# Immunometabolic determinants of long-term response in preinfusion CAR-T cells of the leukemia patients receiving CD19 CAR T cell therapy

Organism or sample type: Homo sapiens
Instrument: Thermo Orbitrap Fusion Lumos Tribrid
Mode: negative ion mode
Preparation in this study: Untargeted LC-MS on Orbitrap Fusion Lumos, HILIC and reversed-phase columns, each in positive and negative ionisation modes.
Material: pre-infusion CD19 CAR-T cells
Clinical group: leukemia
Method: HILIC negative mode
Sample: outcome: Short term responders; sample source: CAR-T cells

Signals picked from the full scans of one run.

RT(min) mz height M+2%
5.73 156.8658 3.7e4 -
5.73 260.0710 3.5e4 -
5.73 286.7722 3.5e4 -
5.73 212.8393 3.5e4 -
5.73 213.0170 3.4e4 -
5.73 217.1081 3.3e4 -
5.73 242.8965 3.3e4 -
5.73 363.1120 3.1e4 -
5.73 328.0625 2.9e4 -
5.73 444.1392 2.8e4 -
5.73 168.8578 2.7e4 -
5.73 166.8605 2.7e4 -
5.73 228.1603 2.6e4 -
5.73 195.1143 2.6e4 -
5.73 244.8928 2.6e4 -
5.73 301.0516 2.5e4 -
5.74 202.0644 2.1e5 -
5.74 191.0199 1.6e5 -
5.74 159.0664 1.5e5 -
5.74 137.9406 9.5e4 -
5.74 258.8190 7.5e4 -
5.74 202.0994 7.2e4 -
5.74 253.8268 5.8e4 -
5.74 226.0214 4.7e4 -
5.74 231.0875 4.6e4 -
5.74 297.8691 4.2e4 -
5.74 299.8661 4.1e4 -
5.74 245.1032 3.6e4 -
5.74 201.3519 3.5e4 -
5.74 202.8095 3.4e4 -
5.74 154.8809 3.2e4 -
5.74 398.1234 2.9e4 -
5.74 257.1032 2.8e4 -
5.74 246.9136 2.7e4 -
5.74 126.0310 2.6e4 -
5.75 116.0100 1.8e5 -
5.75 201.6833 4.9e4 -
5.75 221.1547 4.1e4 -
5.75 171.0412 3.7e4 -
5.75 182.9301 3.7e4 -
